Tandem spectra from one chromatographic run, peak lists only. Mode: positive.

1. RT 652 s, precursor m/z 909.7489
89.9611 (6)
99.0932 (6)
124.1064 (26)
137.1564 (6)
166.1207 (6)
175.1256 (6)
206.1676 (9)
208.1585 (6)
227.2305 (7)
244.1886 (6)
244.2621 (7)
245.1432 (8)
245.1675 (6)
246.1755 (6)
246.2391 (8)
247.1310 (6)
247.2032 (100)
247.2360 (6)
248.2051 (20)
249.1799 (16)
250.1581 (10)
251.1937 (8)
251.2369 (7)
259.1494 (7)
284.0411 (6)
326.1519 (5)
394.4119 (6)
426.4321 (6)
628.6215 (6)
663.5497 (11)
664.5591 (12)
673.5275 (7)
685.5381 (11)
686.5416 (7)
797.0760 (6)
905.8997 (7)

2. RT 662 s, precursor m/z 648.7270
89.0751 (14)
109.1188 (30)
110.1179 (15)
123.1318 (12)
127.1010 (11)
177.1120 (11)
200.1709 (14)
252.3028 (14)
256.3086 (11)
264.3089 (100)
265.3102 (24)
266.3187 (14)
267.0946 (11)
270.2914 (12)
280.3038 (14)
282.3222 (13)
283.1682 (14)
283.3289 (16)
285.2898 (12)
291.3184 (11)
305.3685 (11)
351.2646 (16)
358.3942 (13)
393.1569 (12)
393.2791 (13)
425.3402 (11)
459.4583 (12)
495.6667 (12)
529.6140 (13)
532.2938 (12)
548.6309 (14)
600.7111 (12)
623.0108 (11)
632.7261 (23)
645.4037 (11)
646.7256 (16)

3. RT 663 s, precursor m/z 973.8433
130.1131 (16)
184.1043 (17)
309.2477 (22)
351.1609 (53)
352.1643 (28)
369.3461 (16)
397.2914 (16)
407.2353 (16)
409.2437 (17)
420.2242 (23)
426.2469 (27)
441.3265 (16)
441.3724 (16)
461.4254 (17)
464.3082 (17)
519.4388 (17)
522.6727 (100)
523.6841 (27)
524.6699 (17)
577.5975 (17)
617.3578 (21)
632.7204 (53)
634.7350 (17)
651.5301 (16)
657.7253 (17)
658.4750 (16)
688.6038 (17)
780.6572 (32)
782.6963 (20)
802.8055 (22)
804.7049 (18)
838.8105 (16)
946.8790 (16)
956.8813 (20)
971.8331 (21)
973.8467 (90)

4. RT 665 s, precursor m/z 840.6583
81.0681 (9)
133.0896 (10)
178.1237 (9)
184.0726 (100)
207.1042 (9)
233.0801 (7)
233.2501 (8)
239.2355 (10)
255.2284 (8)
257.0596 (7)
279.0864 (31)
280.0909 (10)
283.2659 (9)
291.1420 (7)
298.1047 (11)
299.1777 (9)
336.1450 (14)
342.0660 (9)
409.2197 (17)
424.4236 (8)
476.5285 (9)
522.5925 (13)
523.5934 (10)
579.5452 (8)
579.6151 (8)
589.5640 (7)
656.5847 (12)
657.6175 (8)
780.5801 (14)
781.5866 (20)
782.5702 (8)
782.6163 (8)
784.6065 (12)
838.5612 (12)
838.6282 (10)
840.6528 (9)

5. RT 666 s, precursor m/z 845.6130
87.0768 (11)
95.0867 (10)
101.0728 (12)
119.0901 (15)
124.0857 (11)
184.0723 (100)
185.0767 (32)
196.1313 (13)
235.0939 (9)
265.2515 (9)
279.2525 (9)
281.0959 (9)
282.2836 (10)
289.2056 (10)
297.0913 (9)
346.1560 (10)
377.1899 (12)
478.4232 (12)
494.5611 (26)
508.5609 (9)
522.5959 (22)
523.5930 (13)
524.6002 (16)
549.4777 (9)
573.4940 (9)
578.5015 (11)
661.6207 (16)
724.5214 (16)
780.5572 (12)
788.6055 (10)
842.6322 (16)
842.6876 (13)
842.8505 (20)
843.6557 (10)
843.8498 (26)
845.6105 (55)

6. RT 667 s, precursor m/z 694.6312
96.0877 (14)
144.1106 (12)
150.0871 (13)
169.9117 (13)
181.0865 (13)
184.0749 (17)
193.1253 (11)
202.0976 (15)
252.1156 (12)
253.0840 (14)
286.3049 (12)
311.2215 (13)
339.1504 (12)
339.2602 (13)
349.2255 (15)
369.3633 (13)
370.2234 (12)
375.3241 (13)
385.3374 (12)
435.4047 (14)
440.4048 (13)
461.4801 (21)
481.4459 (14)
490.5038 (14)
494.5742 (14)
495.5842 (29)
549.4943 (12)
560.5657 (17)
626.0776 (14)
631.6008 (12)
660.6838 (12)
690.7835 (12)
691.4771 (12)
691.7974 (29)
692.6277 (17)
694.6248 (100)

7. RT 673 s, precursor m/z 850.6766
89.0711 (11)
102.0364 (13)
184.0462 (14)
184.0716 (24)
187.1252 (9)
231.1996 (10)
286.3123 (10)
355.0683 (15)
371.1061 (20)
372.1008 (11)
429.0902 (18)
431.3528 (11)
494.5648 (29)
505.1057 (10)
522.3409 (9)
522.5975 (25)
523.5926 (10)
551.3409 (10)
551.4993 (19)
575.5070 (12)
576.5618 (9)
577.5112 (21)
617.6398 (11)
656.6492 (10)
666.6489 (11)
668.5936 (11)
722.4894 (17)
780.5618 (20)
794.6025 (15)
795.6212 (12)
846.6299 (23)
847.6202 (16)
847.6392 (11)
847.7283 (11)
848.6350 (22)
850.6733 (100)

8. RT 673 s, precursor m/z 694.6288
86.0946 (14)
101.0688 (22)
119.0926 (14)
159.1225 (11)
164.1440 (10)
173.1580 (16)
184.1109 (16)
227.1341 (11)
233.1533 (12)
247.2123 (12)
248.1070 (10)
249.1351 (11)
255.1925 (11)
262.2362 (11)
263.1641 (17)
264.2132 (10)
271.1993 (14)
277.1768 (11)
286.3089 (11)
312.2916 (11)
343.2992 (12)
345.2097 (12)
350.2733 (14)
371.3674 (15)
419.3694 (12)
494.5630 (10)
495.5348 (22)
523.6024 (10)
551.5187 (11)
630.5957 (12)
657.6462 (11)
690.7747 (15)
691.5648 (11)
692.3834 (14)
692.6505 (18)
694.6299 (100)

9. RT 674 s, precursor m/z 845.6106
81.0305 (12)
95.0846 (18)
115.0895 (11)
118.0837 (14)
184.0718 (95)
184.1295 (11)
185.0736 (26)
251.0901 (23)
272.1098 (12)
280.0878 (15)
297.0923 (12)
298.1110 (18)
299.1035 (16)
300.1274 (11)
313.2720 (16)
427.1924 (15)
453.3374 (13)
454.3368 (11)
490.3527 (11)
494.5668 (11)
495.5767 (16)
503.4063 (11)
522.5491 (12)
522.5953 (30)
523.5988 (14)
524.2728 (11)
541.2580 (11)
734.4742 (11)
780.5581 (14)
781.5645 (12)
782.7585 (11)
786.5956 (11)
842.8420 (47)
843.6514 (20)
843.8416 (31)
845.6096 (100)

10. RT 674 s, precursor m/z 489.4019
83.0616 (87)
96.0874 (56)
111.0816 (73)
132.0962 (57)
152.1099 (60)
155.0315 (55)
169.1160 (57)
175.1462 (46)
176.1420 (42)
190.0952 (59)
194.1233 (78)
204.1908 (79)
207.0670 (61)
212.1060 (57)
237.1125 (63)
239.2047 (57)
242.2890 (46)
245.2188 (51)
254.2839 (46)
269.1405 (55)
271.2186 (78)
277.2492 (65)
324.2918 (42)
350.3659 (53)
361.2206 (60)
361.2659 (40)
419.1978 (44)
433.4355 (44)
444.2833 (41)
446.4122 (45)
471.4218 (51)
475.4009 (49)
486.4669 (56)
486.4987 (67)
487.4073 (74)
487.4990 (100)

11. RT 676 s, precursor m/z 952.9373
118.0834 (9)
132.0953 (9)
184.0722 (25)
221.1401 (10)
227.1997 (9)
242.1621 (10)
247.1619 (10)
279.0810 (9)
297.0864 (16)
319.3243 (10)
323.1365 (9)
333.0923 (9)
334.1017 (10)
339.1164 (9)
351.1074 (17)
351.1364 (10)
379.0928 (9)
381.1472 (15)
386.2421 (10)
431.3424 (11)
435.1568 (10)
491.7094 (10)
522.5984 (100)
523.5974 (70)
524.5988 (11)
525.6162 (10)
526.6102 (9)
574.4293 (9)
618.3849 (9)
722.4669 (10)
751.5058 (13)
780.5465 (11)
785.5947 (16)
808.5769 (13)
910.5954 (9)
949.8777 (9)

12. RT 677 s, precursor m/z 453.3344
79.9428 (17)
97.1036 (14)
138.0638 (14)
147.1088 (17)
163.1066 (13)
169.1635 (18)
184.0301 (14)
184.2108 (13)
187.0359 (100)
191.1742 (15)
198.2206 (21)
199.2196 (15)
203.1784 (14)
212.2396 (16)
215.1454 (15)
219.1733 (14)
226.2542 (41)
227.2521 (15)
229.8596 (16)
230.2472 (25)
230.2787 (13)
231.2557 (13)
236.1986 (14)
240.2331 (13)
245.2286 (13)
254.2846 (48)
256.2607 (18)
282.3169 (18)
296.3381 (17)
308.3452 (13)
333.2672 (15)
335.2588 (15)
391.4012 (15)
436.4914 (45)
437.4890 (24)
453.3322 (38)

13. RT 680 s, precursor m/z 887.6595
124.0838 (12)
142.1653 (13)
145.1243 (11)
146.9837 (14)
150.1335 (13)
184.0769 (18)
261.2206 (13)
273.1677 (12)
277.2117 (15)
279.0785 (11)
307.0788 (23)
308.0830 (26)
309.0548 (11)
310.1006 (11)
321.2716 (11)
323.0234 (11)
325.0936 (19)
326.0935 (15)
335.1481 (11)
357.1644 (13)
381.1531 (14)
447.2901 (14)
466.5387 (13)
494.5669 (18)
495.5667 (12)
517.4536 (15)
522.5982 (57)
523.5973 (18)
577.5198 (20)
589.4744 (20)
627.5612 (11)
884.6863 (12)
885.6485 (13)
885.7252 (12)
885.8724 (12)
887.6599 (100)

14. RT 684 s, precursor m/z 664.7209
107.1051 (5)
109.1163 (7)
118.1098 (5)
125.1114 (5)
132.1180 (5)
135.1377 (9)
165.1886 (5)
211.2378 (5)
247.2442 (8)
252.3049 (24)
253.3142 (5)
259.3179 (5)
264.3076 (100)
265.3098 (25)
278.3227 (5)
282.3212 (25)
283.3246 (5)
292.3419 (11)
293.3603 (5)
354.4185 (5)
383.3745 (5)
389.3413 (5)
403.3952 (5)
412.4412 (5)
523.6778 (5)
538.7926 (5)
551.4120 (5)
561.6644 (5)
628.6953 (8)
629.6915 (6)
630.7128 (6)
646.7110 (8)
651.3749 (5)
662.7310 (10)
662.8543 (12)
662.9298 (8)

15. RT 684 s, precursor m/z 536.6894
86.1053 (10)
113.1463 (9)
130.8324 (12)
131.1008 (12)
142.1810 (9)
150.1673 (13)
163.1330 (9)
164.1044 (11)
178.9922 (12)
181.2119 (14)
184.2270 (11)
221.1848 (9)
254.3220 (20)
264.3083 (65)
264.9052 (9)
281.3404 (12)
282.3216 (25)
283.3272 (11)
284.3284 (10)
291.3480 (11)
362.3972 (8)
403.4471 (8)
420.8286 (11)
449.2741 (9)
494.6034 (17)
494.6542 (9)
495.5987 (10)
503.5746 (9)
506.5993 (8)
507.7723 (12)
516.5453 (13)
521.6301 (11)
533.4219 (9)
533.4928 (12)
534.6374 (15)
536.6884 (100)

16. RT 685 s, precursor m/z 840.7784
90.0718 (9)
100.8996 (10)
119.0925 (8)
123.1333 (8)
184.0998 (73)
185.1004 (10)
189.1183 (8)
207.1319 (17)
241.1067 (8)
261.1154 (11)
264.3112 (12)
279.1257 (52)
280.1313 (23)
290.1764 (8)
292.1945 (8)
297.1399 (100)
297.1795 (12)
298.1411 (23)
299.1513 (8)
336.1908 (17)
337.2092 (15)
409.2799 (29)
409.3255 (9)
410.2853 (12)
444.2058 (8)
521.4249 (14)
522.6913 (14)
651.5741 (16)
780.7030 (10)
781.7106 (9)
825.8376 (10)
837.6330 (8)
837.8302 (10)
838.7968 (19)
838.8528 (10)
840.7700 (9)

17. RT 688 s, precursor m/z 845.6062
118.0853 (4)
132.0979 (4)
149.0212 (4)
184.0714 (45)
185.0686 (4)
235.0970 (5)
237.1145 (7)
247.2379 (5)
250.8685 (4)
252.2653 (6)
264.2627 (10)
279.0853 (13)
280.0854 (11)
297.0919 (18)
298.0947 (12)
331.1998 (4)
359.0272 (4)
384.3730 (4)
494.5643 (15)
522.5973 (8)
523.6028 (7)
547.4564 (4)
573.3030 (4)
575.4846 (5)
662.6447 (7)
665.6239 (4)
783.6173 (5)
784.5818 (4)
785.5900 (8)
786.5798 (5)
788.6036 (5)
842.6419 (20)
842.8413 (10)
843.6492 (8)
843.8489 (12)
845.6086 (100)

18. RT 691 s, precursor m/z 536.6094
86.0944 (6)
97.0974 (8)
109.1001 (7)
124.0876 (7)
137.1353 (8)
175.1513 (8)
180.1832 (8)
184.1105 (7)
250.2527 (7)
252.1589 (8)
254.2847 (20)
264.2678 (21)
265.2120 (8)
265.2714 (7)
268.3000 (11)
270.2731 (7)
270.3099 (18)
271.3141 (8)
282.2808 (10)
282.3152 (19)
283.2832 (7)
284.2870 (8)
284.3406 (8)
289.2420 (8)
300.3752 (8)
310.3408 (7)
336.1721 (9)
483.2778 (7)
487.4558 (7)
493.3281 (7)
493.5518 (7)
494.5304 (8)
497.4383 (7)
520.5509 (10)
534.5562 (18)
536.6119 (100)

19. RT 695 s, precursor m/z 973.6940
124.0845 (30)
140.0796 (18)
142.1553 (20)
144.1078 (17)
156.9233 (18)
184.0729 (18)
203.1922 (18)
216.1259 (20)
262.1200 (17)
264.2701 (35)
265.1831 (19)
290.1254 (24)
305.1000 (17)
309.1306 (18)
310.1205 (17)
331.1326 (17)
351.1049 (53)
352.1071 (30)
371.1256 (18)
408.1725 (20)
494.5605 (34)
495.5620 (30)
522.5938 (62)
523.6002 (29)
524.6081 (28)
537.3173 (18)
550.4724 (18)
632.6363 (57)
633.6401 (20)
634.6322 (24)
649.1293 (18)
956.7261 (28)
957.7308 (26)
970.7479 (35)
971.7279 (22)
973.6962 (100)

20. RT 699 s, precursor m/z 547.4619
101.0695 (100)
102.0748 (32)
152.0884 (50)
152.1350 (35)
154.0951 (34)
186.1589 (39)
199.0938 (33)
235.0335 (34)
257.1946 (33)
268.2976 (34)
270.3122 (46)
284.2911 (45)
285.2948 (34)
298.3472 (68)
303.1876 (39)
393.2251 (30)
400.2928 (33)
454.0337 (33)
461.3441 (31)
463.7125 (39)
464.5133 (34)
464.6976 (41)
465.5293 (33)
489.2021 (38)
508.4026 (33)
510.5609 (43)
518.5647 (44)
521.2434 (36)
527.3107 (54)
531.4498 (51)
544.3470 (33)
544.5131 (52)
544.5549 (66)
545.4114 (33)
545.5763 (37)
545.6116 (38)

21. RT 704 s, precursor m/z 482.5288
68.9687 (5)
83.0870 (7)
101.0687 (5)
109.0984 (11)
124.0901 (8)
125.0863 (5)
128.1395 (5)
144.0125 (7)
152.0806 (5)
155.1455 (5)
226.2392 (5)
226.2668 (5)
228.2665 (6)
230.2501 (10)
234.1437 (5)
241.2878 (6)
242.2809 (6)
254.2870 (12)
256.2567 (7)
268.2944 (6)
270.2768 (6)
270.3195 (10)
275.0890 (5)
282.3067 (6)
303.2316 (5)
312.2879 (5)
313.3250 (6)
324.3637 (8)
367.3749 (5)
464.5118 (14)
465.5131 (10)
480.4301 (6)
480.5152 (60)
480.5501 (90)
480.6559 (8)
482.5284 (100)

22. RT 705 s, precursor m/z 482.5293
81.0717 (8)
95.0826 (6)
101.0678 (6)
108.0831 (6)
111.0732 (6)
120.0925 (7)
132.1053 (8)
143.0787 (6)
151.1137 (6)
155.1057 (6)
167.1371 (6)
167.1808 (6)
207.0670 (7)
207.1213 (7)
228.2317 (6)
239.8200 (6)
244.1771 (6)
254.2821 (39)
255.2857 (18)
256.2682 (5)
258.2779 (14)
258.3023 (7)
271.2415 (5)
284.1766 (6)
284.3006 (6)
286.2951 (7)
324.3097 (6)
418.4534 (5)
436.4919 (6)
437.4924 (8)
464.5174 (15)
465.5175 (6)
468.2248 (6)
480.5163 (38)
480.5492 (44)
482.5293 (100)

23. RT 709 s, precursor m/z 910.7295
83.0581 (20)
86.0946 (18)
95.0886 (17)
207.0989 (16)
247.1687 (18)
249.0505 (19)
277.2153 (33)
283.0228 (18)
307.1050 (20)
326.0901 (23)
335.1424 (16)
336.1512 (26)
339.2380 (21)
381.1537 (17)
383.1589 (16)
385.1459 (18)
425.1865 (18)
429.0853 (18)
454.4936 (22)
466.3307 (17)
466.5305 (100)
494.5783 (30)
495.5848 (23)
522.6007 (26)
617.5167 (21)
679.4750 (17)
839.6970 (20)
850.6741 (32)
851.6826 (30)
857.6902 (18)
875.7911 (17)
907.5707 (19)
907.6822 (20)
907.8538 (18)
908.7673 (33)
910.7354 (37)

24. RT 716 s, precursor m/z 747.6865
89.0690 (10)
95.0956 (12)
97.1137 (11)
137.1579 (12)
147.1350 (10)
167.1257 (10)
184.0983 (100)
185.1067 (26)
221.2289 (12)
241.1061 (16)
247.2483 (12)
249.0145 (10)
265.8570 (10)
267.2999 (10)
283.3071 (9)
293.2578 (11)
308.3412 (10)
313.2935 (10)
338.3321 (10)
339.3770 (10)
387.3469 (16)
403.2072 (11)
404.4776 (10)
452.5463 (16)
494.5985 (11)
522.6780 (27)
603.6205 (42)
604.6295 (27)
605.6357 (27)
606.6393 (41)
607.6449 (10)
635.5300 (10)
687.7708 (10)
713.6341 (11)
745.6721 (18)
747.6916 (29)

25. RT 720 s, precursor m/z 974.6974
97.9653 (10)
143.1264 (12)
184.0730 (11)
264.2693 (24)
264.3229 (11)
270.3095 (10)
351.1056 (22)
352.1224 (15)
374.1535 (10)
420.1773 (10)
426.1949 (10)
452.4804 (46)
453.3971 (10)
453.4809 (15)
453.5146 (11)
454.5021 (18)
494.5646 (12)
495.5445 (11)
495.5725 (19)
498.1443 (14)
508.5699 (11)
522.5955 (100)
523.5574 (22)
523.6003 (68)
524.6021 (21)
524.6401 (12)
525.6095 (13)
589.1349 (10)
615.6205 (10)
633.6321 (12)
662.5846 (10)
780.5473 (11)
796.6553 (13)
908.7767 (12)
917.6402 (11)
974.6965 (40)

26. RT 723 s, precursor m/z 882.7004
184.0742 (12)
217.0987 (12)
218.0857 (12)
233.0853 (13)
243.0578 (12)
251.1599 (13)
255.1418 (11)
263.0901 (21)
279.0897 (18)
293.2079 (12)
307.0801 (57)
325.0267 (14)
325.0913 (100)
326.0905 (27)
381.1530 (35)
383.1627 (13)
399.1611 (15)
403.3546 (13)
407.2059 (13)
438.2154 (14)
455.2364 (12)
465.4596 (12)
494.5681 (24)
511.2966 (12)
538.5339 (11)
578.5159 (11)
599.4525 (12)
601.6252 (12)
603.5227 (28)
610.4729 (12)
703.5616 (14)
786.6190 (12)
878.7312 (18)
879.7372 (22)
880.7334 (24)
882.6962 (12)

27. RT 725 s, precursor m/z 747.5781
87.0453 (12)
99.1000 (12)
101.0753 (13)
111.0902 (13)
122.0722 (12)
134.0685 (11)
149.0221 (11)
170.0566 (11)
183.1815 (13)
184.0715 (100)
185.0724 (11)
274.2227 (13)
283.2624 (38)
287.3070 (11)
301.1445 (11)
317.2573 (16)
338.2816 (11)
388.3023 (11)
454.2824 (11)
454.5013 (11)
458.3547 (14)
465.2450 (11)
467.5238 (13)
508.5851 (18)
522.5557 (21)
522.6012 (19)
603.5319 (59)
604.5334 (40)
605.5482 (64)
606.5502 (58)
607.5525 (13)
635.4325 (16)
699.5704 (11)
744.8300 (15)
745.5564 (20)
747.5738 (68)

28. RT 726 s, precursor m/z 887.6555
124.0880 (12)
125.0976 (11)
215.0667 (9)
217.1532 (9)
229.1369 (9)
239.1498 (9)
245.0823 (9)
245.9451 (9)
275.1948 (9)
277.2068 (9)
283.0156 (9)
292.1848 (10)
298.1099 (10)
311.2914 (9)
326.0921 (11)
343.1079 (10)
343.2552 (10)
381.1524 (15)
391.2794 (9)
399.1624 (11)
494.2731 (9)
494.5608 (21)
494.5891 (14)
495.5744 (9)
508.5927 (11)
522.5919 (32)
587.4818 (11)
605.4784 (9)
627.5300 (15)
799.6854 (11)
884.7618 (9)
885.5524 (13)
885.5975 (11)
885.6608 (13)
885.7559 (10)
887.6557 (100)

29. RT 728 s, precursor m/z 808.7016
86.1089 (11)
99.1282 (10)
125.0201 (9)
127.1093 (9)
147.0014 (23)
151.1627 (8)
165.0146 (9)
177.1350 (8)
184.1008 (100)
223.1698 (12)
265.3127 (8)
295.2288 (11)
302.1898 (8)
345.3190 (8)
352.4036 (8)
377.3489 (9)
416.3499 (10)
517.6204 (9)
522.6461 (18)
522.6801 (12)
523.6526 (8)
563.4224 (8)
601.6120 (9)
623.5935 (9)
624.5913 (9)
625.6100 (9)
670.7094 (9)
747.6125 (8)
749.6213 (17)
751.6259 (17)
752.6321 (8)
789.5746 (8)
806.5734 (8)
806.6888 (15)
806.9551 (22)
808.7032 (31)

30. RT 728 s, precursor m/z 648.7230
95.0985 (14)
107.1008 (16)
121.1144 (12)
124.1025 (12)
125.1042 (14)
132.1224 (15)
135.1352 (12)
139.1159 (12)
148.1398 (11)
159.0503 (12)
199.0212 (11)
203.1568 (27)
204.1526 (11)
211.2433 (16)
247.2795 (11)
252.3073 (21)
264.0513 (12)
264.3068 (100)
265.3103 (54)
266.3178 (11)
268.3326 (11)
274.2264 (10)
282.3175 (46)
283.3201 (18)
288.9433 (16)
307.3121 (11)
333.2828 (12)
429.4687 (12)
470.4728 (10)
553.6079 (12)
632.7386 (12)
634.7112 (13)
645.3502 (12)
645.6937 (11)
645.7273 (18)
646.7205 (15)

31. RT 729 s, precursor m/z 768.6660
101.0874 (12)
130.1145 (15)
135.1466 (13)
175.1401 (12)
177.1507 (15)
179.2099 (13)
195.0390 (15)
239.2703 (13)
247.2007 (15)
271.2057 (12)
319.2644 (12)
321.3244 (13)
323.2480 (13)
323.3409 (13)
340.2798 (12)
341.3522 (30)
345.2854 (12)
467.4312 (14)
480.5642 (13)
482.3963 (19)
495.4792 (15)
517.6154 (14)
524.6815 (12)
577.5953 (18)
588.4966 (13)
588.6944 (15)
599.6848 (13)
627.6263 (100)
628.6417 (49)
628.7316 (14)
629.6305 (23)
709.6061 (15)
723.6021 (15)
766.6301 (18)
766.7398 (13)
766.9221 (20)

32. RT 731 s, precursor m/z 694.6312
124.0863 (19)
125.0861 (16)
130.0983 (16)
133.1085 (18)
137.1290 (13)
141.1007 (13)
142.1013 (20)
147.1188 (12)
156.1330 (17)
170.0829 (16)
177.1040 (14)
180.1171 (14)
219.0737 (14)
231.1217 (15)
248.1633 (14)
249.1420 (15)
249.1859 (13)
252.2738 (12)
264.2645 (14)
285.2377 (12)
309.2980 (14)
312.2959 (20)
365.2531 (13)
408.3050 (13)
437.2156 (12)
467.5464 (13)
480.5136 (13)
509.4609 (13)
510.5743 (18)
523.6105 (12)
650.5761 (17)
653.6320 (14)
657.3523 (21)
690.7887 (20)
691.7905 (21)
694.6317 (100)

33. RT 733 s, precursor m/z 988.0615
83.0853 (11)
117.0871 (12)
123.0957 (12)
132.1016 (11)
135.0648 (10)
143.0814 (11)
167.1323 (11)
264.2651 (24)
303.1489 (21)
451.3429 (12)
467.5319 (12)
480.5186 (37)
481.5202 (21)
482.5154 (16)
494.5316 (94)
494.5624 (100)
495.5463 (35)
495.5587 (38)
496.5450 (11)
497.5994 (11)
508.5458 (67)
509.5475 (49)
520.2670 (11)
522.5966 (45)
523.5997 (24)
524.6045 (15)
581.3740 (11)
630.6255 (24)
648.6215 (34)
666.6476 (12)
747.8536 (11)
810.6968 (17)
836.6648 (12)
853.6838 (15)
972.7278 (15)
983.7386 (19)

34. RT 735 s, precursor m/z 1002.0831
101.0706 (13)
155.1329 (6)
184.0783 (6)
203.1270 (7)
240.1063 (7)
307.0963 (6)
309.2773 (8)
312.2981 (6)
356.8024 (7)
372.1013 (8)
390.1508 (6)
416.1752 (7)
430.0784 (7)
433.3857 (7)
480.5122 (44)
481.5194 (26)
494.5328 (39)
494.5698 (35)
495.5289 (18)
495.5471 (17)
495.5645 (19)
503.9372 (6)
508.5426 (54)
509.5484 (15)
510.5534 (8)
521.4046 (7)
522.5942 (100)
522.8354 (8)
523.5940 (43)
545.2007 (6)
548.4406 (6)
836.6628 (10)
846.6108 (7)
929.7707 (6)
998.7097 (10)
999.5568 (7)

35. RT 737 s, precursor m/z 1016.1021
86.0929 (7)
89.0562 (9)
97.0724 (8)
102.1249 (8)
123.1003 (7)
132.1038 (7)
266.1203 (7)
285.9866 (7)
286.1077 (7)
299.2371 (6)
317.0915 (8)
356.2819 (6)
382.2261 (6)
449.3396 (6)
469.4056 (6)
480.5223 (7)
481.5334 (7)
482.2534 (6)
494.5312 (14)
494.5493 (21)
494.5630 (25)
495.5364 (7)
495.5728 (8)
508.5432 (47)
509.5462 (19)
522.5975 (100)
523.5988 (46)
524.6017 (11)
529.3251 (6)
532.5222 (8)
538.3686 (6)
539.6146 (7)
881.7473 (6)
882.7538 (10)
1012.7204 (11)
1013.7014 (8)

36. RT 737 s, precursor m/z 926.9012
101.0670 (11)
102.0747 (6)
127.1449 (6)
227.2035 (7)
233.1689 (6)
259.7671 (6)
297.0918 (5)
325.0020 (7)
337.2678 (5)
348.1566 (6)
355.0826 (6)
371.0962 (9)
390.0344 (6)
395.2456 (6)
421.3958 (6)
434.4058 (9)
475.4112 (6)
477.3896 (6)
478.5152 (6)
480.3128 (6)
480.5142 (100)
481.5165 (32)
482.5236 (21)
483.5320 (10)
494.5717 (6)
495.5534 (6)
496.2529 (6)
522.6022 (9)
523.5965 (10)
577.7090 (6)
589.4935 (10)
617.5520 (6)
631.5711 (6)
642.4985 (6)
894.5102 (5)
924.6853 (7)

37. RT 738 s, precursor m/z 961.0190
77.9257 (3)
86.0723 (2)
101.0674 (3)
158.1208 (2)
374.1571 (2)
424.2189 (2)
454.5025 (4)
466.5281 (5)
467.5524 (2)
479.3577 (2)
480.3251 (2)
480.5130 (100)
481.5169 (47)
482.5236 (12)
483.5308 (5)
494.5287 (3)
494.5654 (5)
495.5678 (4)
496.5705 (2)
522.5936 (3)
553.3724 (2)

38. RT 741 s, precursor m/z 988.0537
109.0984 (3)
124.0845 (3)
132.0983 (4)
136.0625 (3)
136.1228 (2)
165.1083 (2)
283.9984 (3)
340.0810 (2)
344.8448 (3)
359.0198 (3)
384.3869 (2)
399.2392 (2)
480.5153 (100)
481.5154 (27)
482.5182 (10)
483.5191 (5)
494.5322 (24)
494.5652 (35)
495.5367 (12)
495.5638 (6)
496.5771 (3)
507.9854 (2)
508.5458 (91)
509.5492 (32)
510.5538 (9)
511.5482 (3)
522.6012 (12)
523.6022 (7)
603.5290 (2)
630.6091 (2)
632.6306 (2)
648.6271 (3)
649.6384 (4)
666.6346 (3)
744.5528 (2)
985.7141 (3)

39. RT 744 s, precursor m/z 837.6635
125.0797 (13)
146.9786 (20)
171.0274 (11)
184.0716 (91)
185.0782 (14)
233.0754 (19)
241.0965 (11)
261.0698 (21)
269.1000 (11)
279.0898 (41)
280.0926 (21)
292.1642 (11)
297.0968 (100)
298.1000 (11)
301.1860 (11)
409.2209 (23)
445.4117 (11)
474.8990 (12)
480.5235 (19)
522.5939 (22)
523.6007 (11)
539.4105 (16)
562.3265 (13)
574.5064 (13)
575.4862 (12)
575.5193 (13)
651.4755 (15)
655.6378 (13)
656.5922 (26)
671.6367 (14)
779.5928 (13)
780.5894 (14)
782.5891 (12)
824.6986 (15)
835.6129 (13)
837.6672 (44)

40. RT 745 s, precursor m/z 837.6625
112.1170 (8)
121.0661 (12)
141.1829 (9)
146.9784 (8)
184.0718 (100)
185.0728 (8)
193.1194 (9)
207.1044 (13)
215.0869 (8)
231.1935 (9)
246.1569 (9)
251.0893 (22)
259.2125 (8)
261.0670 (8)
264.2661 (10)
279.0838 (28)
279.7907 (10)
284.2674 (8)
297.0976 (46)
298.0970 (11)
313.2793 (10)
326.2963 (8)
357.3775 (8)
409.2235 (29)
494.5637 (12)
522.6769 (8)
523.5893 (15)
652.4717 (11)
780.6362 (9)
781.5868 (15)
833.6192 (8)
833.8373 (12)
834.5973 (15)
835.6237 (9)
835.8845 (9)
837.6618 (25)

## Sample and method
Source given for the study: Pseudomonas aeruginosa group
Mass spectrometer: maXis
Study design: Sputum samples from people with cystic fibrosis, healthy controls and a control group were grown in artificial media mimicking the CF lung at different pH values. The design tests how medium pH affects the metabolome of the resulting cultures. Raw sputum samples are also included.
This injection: setting: pH 7.5; material: sputum culture in artificial CF medium
Data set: WinCF pH Experiments
Tags: cystic fibrosis
